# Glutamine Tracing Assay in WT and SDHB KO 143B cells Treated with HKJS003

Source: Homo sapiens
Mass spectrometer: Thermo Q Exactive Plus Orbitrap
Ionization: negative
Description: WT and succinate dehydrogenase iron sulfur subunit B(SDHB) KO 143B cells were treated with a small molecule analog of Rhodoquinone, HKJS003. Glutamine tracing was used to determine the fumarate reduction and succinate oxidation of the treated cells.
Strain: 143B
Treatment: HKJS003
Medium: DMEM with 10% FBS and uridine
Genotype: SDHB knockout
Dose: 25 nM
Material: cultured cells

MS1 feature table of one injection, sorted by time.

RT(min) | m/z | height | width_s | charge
8.68 | 151.050 | 2.0e5 | 11 | -
8.68 | 243.100 | 2.0e5 | 3 | -
8.68 | 164.082 | 1.9e5 | 7 | -
8.68 | 255.100 | 1.9e5 | 4 | -
8.68 | 110.043 | 1.7e5 | 11 | -
8.68 | 230.105 | 1.6e5 | 8 | -
8.68 | 165.077 | 1.5e5 | 10 | -
8.68 | 527.147 | 1.5e5 | 8 | -
8.68 | 137.046 | 1.4e5 | 7 | -
8.68 | 230.068 | 1.4e5 | 7 | -
8.68 | 329.055 | 9.7e4 | 16 | -
8.68 | 218.104 | 9.5e4 | 7 | -
8.68 | 257.116 | 9.4e4 | 11 | -
8.68 | 162.030 | 9.3e4 | 7 | -
8.68 | 266.116 | 9.3e4 | 3 | -
8.68 | 227.068 | 8.2e4 | 8 | -
8.68 | 270.111 | 7.7e4 | 4 | -
8.68 | 304.061 | 7.5e4 | 10 | -
8.68 | 256.096 | 6.6e4 | 4 | -
8.68 | 251.985 | 5.5e4 | 3 | -
8.71 | 521.133 | 2.9e5 | 8 | 1
8.71 | 173.044 | 2.7e5 | 20 | -
8.71 | 526.150 | 2.3e5 | 7 | -
8.71 | 135.030 | 2.2e5 | 31 | -
8.71 | 191.057 | 1.9e5 | 11 | -
8.71 | 72.008 | 1.6e5 | 18 | -
8.71 | 132.019 | 1.4e5 | 11 | -
8.71 | 324.105 | 1.4e5 | 10 | -
8.71 | 140.046 | 1.1e5 | 14 | -
8.71 | 152.078 | 9.7e4 | 6 | -
8.71 | 273.093 | 9.7e4 | 13 | 1
8.71 | 196.072 | 9.3e4 | 10 | -
8.71 | 268.096 | 7.9e4 | 3 | -
8.71 | 524.143 | 5.8e4 | 6 | 1
8.71 | 359.041 | 5.0e4 | 3 | -
8.71 | 310.129 | 4.7e4 | 10 | -
8.71 | 241.072 | 4.6e4 | 4 | -
8.73 | 190.073 | 3.8e5 | 13 | -
8.73 | 155.035 | 3.6e5 | 7 | -
8.73 | 210.078 | 3.5e5 | 13 | -
